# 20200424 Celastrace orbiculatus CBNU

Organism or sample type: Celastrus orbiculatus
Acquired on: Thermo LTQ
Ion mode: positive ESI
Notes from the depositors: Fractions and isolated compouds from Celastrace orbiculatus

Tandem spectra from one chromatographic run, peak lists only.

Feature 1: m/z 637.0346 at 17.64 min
291.1595 76
335.3069 79
377.3060 70
393.3058 99
413.2584 121
473.2540 109
515.1800 228
559.3808 114
576.8008 149
577.4734 136
601.4511 126
618.7367 397
619.5120 999
620.5734 98

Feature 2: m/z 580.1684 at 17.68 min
293.1079 30
355.1971 46
397.2525 206
415.2335 999
545.3301 45
562.8653 322

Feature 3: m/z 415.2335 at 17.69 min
175.0641 74
215.1326 69
233.1379 148
293.2036 58
355.2128 232
397.1812 999

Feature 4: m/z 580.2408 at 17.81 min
355.2343 40
397.1655 182
415.1411 999
562.0591 61
562.9221 297

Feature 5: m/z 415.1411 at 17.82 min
175.0759 58
215.1872 73
233.0849 152
293.1422 47
337.1903 31
355.1731 216
397.1697 999

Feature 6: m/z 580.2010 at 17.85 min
355.1603 51
397.2675 173
415.1567 999
519.4786 42
562.8194 285

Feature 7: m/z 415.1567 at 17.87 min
175.0164 79
215.1309 72
233.1068 145
251.2881 30
293.1424 64
337.2482 31
355.2087 238
397.1946 999

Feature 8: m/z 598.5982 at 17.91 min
227.1407 40
287.1608 190
375.3853 35
393.4005 174
485.4846 35
503.5263 94
521.4689 222
545.5309 166
563.5129 999
581.3624 381

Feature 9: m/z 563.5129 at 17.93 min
227.0784 124
241.2447 166
259.2729 273
277.2936 74
287.1974 208
315.2787 74
375.3444 181
393.4250 59
429.5206 64
467.4769 56
485.5474 232
503.4834 643
527.4753 134
545.5604 999

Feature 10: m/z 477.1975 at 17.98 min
153.0378 239
175.0743 658
205.0206 168
215.1565 522
233.1111 580
245.1253 105
251.1580 95
279.2124 443
295.1407 361
297.1334 104
319.2818 97
337.1676 585
355.1764 999
459.2869 290

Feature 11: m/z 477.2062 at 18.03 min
153.0761 145
174.9898 566
197.1689 83
205.1614 109
215.1471 468
233.1571 661
245.0559 89
251.1497 87
279.1786 440
295.2182 352
297.2238 85
337.1805 528
355.2503 999
459.2828 270

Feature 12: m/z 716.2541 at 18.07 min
231.1012 182
249.1052 62
291.1216 106
335.2392 77
351.1866 126
353.1949 43
395.1746 66
399.2593 74
413.2353 241
455.1268 102
473.2231 999
517.1619 179
577.1874 962
698.8543 109

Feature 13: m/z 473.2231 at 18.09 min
213.0590 32
231.1982 999
249.1158 448
291.1761 894
309.1035 127
351.1515 723
413.2223 203

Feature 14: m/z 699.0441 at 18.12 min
231.1066 402
355.4281 185
413.1918 163
473.2432 282
576.7665 188
577.3793 430
600.7759 156
631.7993 240
638.5400 243
639.6000 436
645.6597 188
663.3875 999
680.5341 646
681.6500 772

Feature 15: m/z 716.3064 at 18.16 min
231.1000 202
249.1228 68
291.1047 107
335.2964 86
351.1775 129
353.1064 49
395.1484 70
399.2652 73
413.1725 254
455.1614 103
473.1541 995
517.0740 198
577.2796 999
698.8331 150

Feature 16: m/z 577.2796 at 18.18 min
203.1148 262
213.0131 390
231.2128 999
273.2266 220
277.0615 548
335.3444 713
337.2230 226
353.2319 458
395.1738 346
399.3174 845
413.2056 427
455.1742 490
457.2465 414
517.1883 319

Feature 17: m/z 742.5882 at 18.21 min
449.3199 199
461.4300 86
621.5200 31
639.5444 143
657.4645 857
675.4992 999
689.4153 36

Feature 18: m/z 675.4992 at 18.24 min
265.1320 38
449.3312 120
461.4091 93
513.4500 33
515.5446 56
621.6339 102
639.4915 324
657.5899 999

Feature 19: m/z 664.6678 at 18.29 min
270.1583 154
288.2725 79
326.3671 53
377.3304 63
386.3453 308
404.3379 174
548.6180 45
604.5889 999

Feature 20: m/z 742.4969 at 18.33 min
231.1929 40
351.2010 40
413.2037 99
449.3845 191
461.3547 80
473.1523 207
577.2804 130
602.7287 46
603.3737 216
639.5453 128
657.5108 823
675.4878 999
707.4727 33
724.7999 78

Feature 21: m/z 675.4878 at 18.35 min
265.2188 40
405.3759 49
449.4510 107
461.5307 95
515.4665 83
603.6505 32
621.5620 95
639.5876 279
657.5762 999

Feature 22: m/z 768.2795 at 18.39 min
231.1338 106
335.2096 91
395.3345 86
399.2986 108
413.2079 436
475.2982 143
507.2348 118
517.1279 438
525.2482 101
535.2050 999
629.1800 928
639.1619 798
750.2949 57
750.9047 365

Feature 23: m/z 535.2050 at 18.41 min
231.0906 362
249.1449 124
291.1567 164
309.2211 105
371.1943 42
395.1064 41
413.2728 999

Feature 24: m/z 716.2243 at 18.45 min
231.1525 111
335.2333 88
395.2397 138
399.2861 109
413.2231 360
455.1221 70
475.2106 54
517.2285 417
535.2029 999
576.5966 51
577.2333 358
638.7339 137
639.3420 726
698.7504 76

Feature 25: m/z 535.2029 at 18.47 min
231.1375 328
249.2253 72
291.1311 157
309.2120 147
353.1429 32
413.1781 999

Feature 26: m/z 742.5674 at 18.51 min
449.4099 178
461.4973 53
639.5823 130
657.4980 766
675.4888 999
689.5369 32

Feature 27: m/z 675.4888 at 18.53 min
265.1173 53
405.2810 46
449.3052 116
461.3431 45
515.4578 81
603.5281 32
621.6821 105
639.5156 241
657.6218 999

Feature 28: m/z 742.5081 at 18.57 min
449.3464 158
461.4457 54
639.5022 113
657.4896 754
675.5115 999
707.4777 34

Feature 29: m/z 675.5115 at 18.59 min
265.2314 56
405.3030 44
449.3984 134
461.4271 59
515.4869 60
621.6058 122
639.5807 290
657.5944 999

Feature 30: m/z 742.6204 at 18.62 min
449.3151 153
461.4510 53
639.4902 105
657.5109 758
675.4848 999
689.4227 33

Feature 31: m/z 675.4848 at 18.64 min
265.2061 50
405.3591 53
449.4219 123
461.4062 81
515.4917 56
621.5439 113
639.5687 303
657.5197 999

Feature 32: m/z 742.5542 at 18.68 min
449.4354 146
461.4713 53
639.5937 122
657.5353 752
675.4969 999
689.5366 44
707.4081 35

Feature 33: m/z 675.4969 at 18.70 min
265.2503 44
405.3508 53
449.3719 82
461.3920 83
513.4294 39
515.4807 76
603.4039 32
621.5053 149
639.5439 307
657.5156 999

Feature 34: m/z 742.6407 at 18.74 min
449.3367 132
461.4536 47
639.5241 108
657.5170 702
675.4981 999
689.3974 40

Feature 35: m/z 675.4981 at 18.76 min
265.2473 43
405.4273 32
449.4130 99
461.3481 74
515.5104 61
603.5176 37
621.6299 120
639.4984 279
657.6209 999

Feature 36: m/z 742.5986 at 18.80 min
449.4147 137
461.3959 34
639.5861 97
657.5110 668
675.5557 999
689.5717 49
707.3068 38

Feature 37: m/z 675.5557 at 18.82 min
265.2177 36
405.2824 40
449.4259 141
461.3523 83
515.4556 85
603.5136 37
621.5869 137
639.6197 336
657.5103 999

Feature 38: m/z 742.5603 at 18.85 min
449.3815 101
461.4193 35
639.5104 95
657.5061 639
675.4930 999
707.3267 30

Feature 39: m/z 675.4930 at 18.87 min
265.1880 62
405.3332 45
449.4170 95
461.4664 68
515.4736 86
621.6036 113
639.5275 244
657.5198 999

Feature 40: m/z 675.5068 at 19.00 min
265.2155 52
405.3830 39
431.4227 37
449.4337 122
461.4566 49
515.4889 92
603.6193 39
621.6064 131
639.6208 319
657.5327 999

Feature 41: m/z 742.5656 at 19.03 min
449.4388 101
461.4541 32
639.5270 89
657.5692 625
675.4732 999
689.4423 34

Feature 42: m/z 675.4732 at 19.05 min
265.1816 44
405.3536 62
449.3668 131
461.4279 70
515.4766 92
621.5341 130
639.6023 382
657.5572 999

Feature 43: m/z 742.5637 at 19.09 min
449.3785 117
461.4540 41
639.5923 106
657.4874 715
675.4627 999
689.4300 39

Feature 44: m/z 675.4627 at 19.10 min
265.1702 43
405.3748 43
449.4457 97
461.3986 101
515.4815 67
621.6349 79
639.6157 335
657.5136 999

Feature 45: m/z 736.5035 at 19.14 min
309.2209 198
311.2443 249
389.2753 154
393.3427 561
407.4113 187
543.5625 343
545.5919 266
569.6259 217
585.4698 339
623.6630 284
641.6453 244
665.6375 440
683.6292 999
701.7206 604

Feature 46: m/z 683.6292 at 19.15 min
273.2383 160
381.4678 74
389.2993 245
393.3320 210
459.4752 59
531.5773 142
549.6606 78
567.5666 85
569.5934 128
585.4967 73
587.4029 63
605.6872 165
623.5018 999
665.5247 573

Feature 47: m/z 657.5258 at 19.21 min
243.2450 52
411.3830 50
415.3535 60
425.4653 79
443.3511 87
449.4018 71
477.4816 57
565.2613 53
577.6516 68
595.4049 68
603.5958 48
613.5222 125
621.5493 203
639.5774 999

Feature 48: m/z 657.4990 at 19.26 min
199.2250 53
343.3083 50
375.1110 41
429.4567 126
443.4789 59
449.4314 44
451.3837 39
487.7523 37
493.4634 52
565.6428 62
595.7992 73
613.3793 72
621.6939 265
639.5332 999

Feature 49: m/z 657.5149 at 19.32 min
329.3749 50
361.3217 40
425.4326 126
435.3641 76
443.5291 119
449.3934 65
487.5590 49
513.4415 44
547.5983 55
561.5602 50
595.6310 111
603.6108 89
621.5901 215
639.6353 999

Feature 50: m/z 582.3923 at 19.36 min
227.1764 62
261.1877 50
279.3339 33
287.1494 262
377.3172 269
487.4453 149
505.4550 574
529.4676 123
547.4752 999
565.4006 392

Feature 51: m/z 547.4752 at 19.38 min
261.2563 77
395.4626 34
413.4354 81
469.5620 63
487.4582 999
505.5258 43
529.5452 282

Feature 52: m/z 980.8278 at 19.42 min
429.3026 53
431.4280 69
443.4542 56
449.4040 434
515.4176 88
531.5011 55
595.6526 64
621.5907 356
639.5087 856
657.6005 999
699.6681 487
895.6956 613
913.7268 854
931.7393 95

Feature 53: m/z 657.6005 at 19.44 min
321.3710 40
329.3337 35
425.3265 38
429.4317 129
433.3621 56
443.3914 88
449.3793 62
451.3944 55
487.4597 42
513.4601 54
603.5287 45
613.5758 36
621.6341 134
639.6306 999

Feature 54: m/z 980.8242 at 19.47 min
429.4208 74
443.4825 71
449.4211 549
515.3452 107
595.5514 56
603.5984 78
621.5186 430
639.6043 844
657.6072 999
699.6048 461
877.7902 55
895.7076 664
913.7283 999
931.7644 113

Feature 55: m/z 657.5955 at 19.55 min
331.3625 33
389.4591 30
427.4577 41
429.5167 77
449.3220 101
513.5839 40
531.4233 60
565.6378 53
595.8393 48
603.5579 43
613.6923 108
621.5209 162
639.6652 999

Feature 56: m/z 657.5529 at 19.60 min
371.4429 37
373.3930 34
429.4370 147
443.4658 130
449.3252 75
451.4787 45
513.6096 36
515.3544 35
577.5320 37
579.6617 35
585.8210 37
595.6072 64
621.5663 168
639.5542 999

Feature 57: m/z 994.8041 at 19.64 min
425.4374 67
429.4177 64
431.3586 87
443.3961 101
449.3352 528
513.4816 63
515.3596 88
621.5595 414
639.6085 837
657.5958 999
713.5675 493
909.7871 697
927.6589 981
945.7383 84

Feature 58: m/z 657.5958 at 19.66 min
319.3282 32
429.2942 46
443.4216 91
449.3853 88
451.3894 31
469.4435 51
487.5005 41
515.4995 47
577.6552 51
595.4315 56
613.7042 66
621.5379 253
639.6497 999

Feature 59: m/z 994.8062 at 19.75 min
431.4109 55
443.4033 85
449.2917 452
515.4759 96
531.5081 66
595.5769 49
603.5727 56
621.5770 344
639.5237 778
657.6222 999
713.6523 499
909.7831 632
927.6874 823
945.7766 117

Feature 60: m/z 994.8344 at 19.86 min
429.3941 59
431.3955 76
443.4361 59
449.4031 523
515.3328 105
531.3514 64
603.5991 59
621.5612 464
639.5896 924
657.5220 984
713.5836 489
909.8110 819
927.6718 999
945.6980 87

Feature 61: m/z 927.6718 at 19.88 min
425.3741 45
443.3314 70
497.4462 54
603.5004 64
621.6009 177
639.5425 315
657.7687 35
713.6559 557
909.2261 87
909.8302 999

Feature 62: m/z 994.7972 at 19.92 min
425.4889 60
429.4703 85
431.4139 67
449.3640 511
515.3842 67
531.3394 68
603.4871 65
621.5844 450
639.5390 816
657.6176 999
713.6799 434
909.7128 615
927.7583 836
945.7748 90

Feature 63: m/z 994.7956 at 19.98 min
431.4820 79
443.3495 98
449.4131 488
513.4013 59
515.5221 65
531.3954 69
603.5620 71
621.5045 421
639.6003 822
657.6007 999
713.6891 473
909.7533 801
927.6885 853
945.7234 99

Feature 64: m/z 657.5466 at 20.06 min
188.9962 38
319.1226 62
411.6949 43
425.4959 52
429.4065 103
433.4439 50
449.5190 62
531.5955 45
541.8127 32
565.5927 46
595.5483 113
613.6206 61
621.6496 218
639.6402 999

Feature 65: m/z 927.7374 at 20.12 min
389.3121 30
425.3538 99
450.8638 59
469.4484 34
497.4554 57
575.4832 31
577.8389 101
621.4976 97
639.6927 227
657.6564 55
713.6859 563
847.9394 32
909.8105 999

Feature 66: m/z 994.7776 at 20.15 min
429.4690 72
431.3437 60
443.4934 65
449.3889 465
515.4810 72
531.4020 57
603.5084 70
621.6147 471
639.5364 902
657.6093 999
713.5978 476
909.6958 642
927.6771 922
945.8497 86

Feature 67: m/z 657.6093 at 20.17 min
239.0679 62
257.2826 32
349.3690 75
411.3462 38
443.4833 97
447.6608 45
449.4210 84
515.7592 110
531.5511 34
585.6638 44
603.5682 67
613.7209 39
621.5412 236
639.5279 999

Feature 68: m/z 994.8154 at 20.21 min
331.1725 62
429.4119 61
431.4486 54
443.4678 79
449.4268 381
515.3517 55
595.6290 56
621.6280 347
639.5186 811
657.6111 999
713.6913 453
909.7020 666
927.7709 823
945.7703 119

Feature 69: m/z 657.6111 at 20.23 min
283.2257 41
425.3034 86
429.4644 143
443.5301 78
447.4677 59
475.4860 40
487.4522 64
533.3212 41
547.6700 70
577.3693 45
595.6533 64
613.6318 40
621.6046 125
639.6229 999

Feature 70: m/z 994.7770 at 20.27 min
431.3626 71
443.3349 62
449.4397 479
515.4946 85
595.5466 70
603.4913 84
621.5367 475
639.6204 907
657.5620 981
713.7427 454
891.6989 57
909.7722 675
927.6945 999
945.7375 94

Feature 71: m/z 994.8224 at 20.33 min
331.1798 59
449.4406 482
515.4445 102
531.4501 56
603.5519 53
621.5994 384
639.6135 697
653.5835 52
657.6293 999
671.6086 50
713.6930 376
909.7030 658
927.7771 773
945.7103 102

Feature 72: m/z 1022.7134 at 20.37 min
449.4632 463
463.3585 83
515.5363 95
531.5920 89
603.4282 94
621.5959 366
639.5768 744
653.5726 166
657.5959 979
671.6512 159
741.6520 719
937.7799 738
955.7375 999
973.7280 108

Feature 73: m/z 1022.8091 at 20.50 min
443.4119 122
449.3754 470
603.6730 89
621.6606 541
635.7015 147
639.5853 832
653.6882 178
657.5989 976
671.5800 218
741.5801 788
919.6464 102
937.7938 803
955.6940 999
973.8094 192

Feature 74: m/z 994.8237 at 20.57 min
331.2059 50
431.3672 57
443.3615 101
449.3839 423
515.1149 68
531.4891 53
621.5302 340
638.9032 69
639.6174 580
657.5918 999
713.6201 373
909.7386 434
927.7268 740
945.7554 64

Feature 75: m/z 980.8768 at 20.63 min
443.3316 63
449.4041 334
515.3347 61
595.4254 59
603.6248 57
621.5959 364
639.4902 776
657.6237 999
699.5051 407
717.6790 56
877.6272 67
895.6870 694
913.7469 914
931.8224 105

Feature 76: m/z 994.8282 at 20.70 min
425.4161 85
429.4510 73
443.2884 80
449.4334 488
497.4706 82
595.6526 85
603.5840 59
621.5286 416
639.5049 830
657.5834 999
671.5975 76
713.7170 512
909.6897 738
927.7272 946

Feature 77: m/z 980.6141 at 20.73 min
425.4728 59
429.3279 54
443.4728 56
449.3370 291
515.2391 60
613.4865 60
621.5731 423
639.5740 699
657.5595 999
699.6094 375
877.8646 106
895.2374 57
895.8509 474
913.5956 704

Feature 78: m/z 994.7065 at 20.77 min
429.4362 65
443.5138 85
449.4246 474
515.4098 82
531.5375 70
601.2709 92
603.6430 74
621.5466 369
639.5446 738
657.6296 999
713.6102 396
909.7660 622
927.7192 835
945.7981 110

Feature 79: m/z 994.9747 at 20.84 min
331.3708 58
425.4454 87
429.4662 76
443.4376 93
449.4646 490
497.3810 65
601.6055 58
613.6245 69
621.5073 405
639.6288 869
657.5609 999
713.5950 544
909.6987 492
927.6776 646

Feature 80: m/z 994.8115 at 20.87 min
449.3749 718
489.3334 76
515.4858 105
517.4620 75
531.4752 71
603.5679 102
621.5331 532
639.5901 883
657.5454 999
671.7241 105
713.6305 474
909.7543 811
927.7784 661
945.7992 133

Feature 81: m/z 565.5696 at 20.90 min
211.0732 478
212.1068 46
227.1607 79
249.1253 106
309.2200 360
505.4557 999
506.4146 139

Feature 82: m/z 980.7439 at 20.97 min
449.3438 523
513.5045 67
515.4346 50
531.3833 80
587.3961 52
603.5618 73
621.6122 420
639.5756 817
657.6130 999
671.7366 71
699.4927 350
895.6566 356
913.8236 650
931.5992 79

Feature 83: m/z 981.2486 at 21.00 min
429.4922 83
449.3491 596
531.6276 113
621.6247 350
639.6200 923
640.6357 83
657.5841 999
658.6422 187
699.6599 479
895.7461 885
896.7084 146
913.7201 993
914.6941 172
931.7035 105

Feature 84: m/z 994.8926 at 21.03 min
389.4201 68
413.2770 68
429.4537 58
443.5249 61
449.3771 403
515.4702 106
621.6255 430
639.5800 900
657.5234 879
713.7946 361
891.8148 76
909.7821 616
927.6545 999
945.6870 130

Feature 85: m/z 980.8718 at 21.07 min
387.2571 79
429.3116 75
443.3101 123
449.3934 515
513.3124 90
515.4481 89
531.4271 120
603.5507 82
621.5316 494
639.5209 925
657.5355 999
699.5654 308
895.7753 608
913.7411 994

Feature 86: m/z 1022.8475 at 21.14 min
449.4598 419
497.5015 141
529.2278 105
595.6169 106
621.6923 582
635.6198 120
639.6340 669
653.6586 167
657.6627 691
671.5284 175
741.5887 291
751.7443 92
937.7921 999
955.7367 725

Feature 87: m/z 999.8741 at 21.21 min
729.6979 39
949.8297 43
955.9424 187
957.0392 67
967.8242 34
981.8789 999
982.8740 449

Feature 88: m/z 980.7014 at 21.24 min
405.1038 137
429.3911 143
449.3172 328
497.4068 60
531.6145 55
577.4193 52
621.5941 506
639.6130 718
657.5400 999
699.6739 237
877.7360 48
895.6353 581
913.7410 717
927.8352 57

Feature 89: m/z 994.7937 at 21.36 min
361.3902 74
413.2763 83
449.2597 330
497.4608 136
513.5251 70
515.4159 166
613.3362 83
621.5421 448
639.5706 934
657.5406 932
713.6025 384
909.7598 811
927.7075 999
945.5352 103

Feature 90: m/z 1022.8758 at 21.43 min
431.4861 120
449.4618 290
513.5493 270
531.5010 131
603.7509 143
621.7180 269
639.5760 500
653.7133 140
657.5588 999
671.8000 103
741.5059 294
937.7518 669
955.6777 941
973.9023 279

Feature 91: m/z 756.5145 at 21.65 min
265.2688 34
367.4264 32
407.3519 77
429.1872 70
445.5151 44
447.3901 124
461.2954 100
463.4391 157
653.6451 72
671.6176 869
689.5518 999
707.7086 67
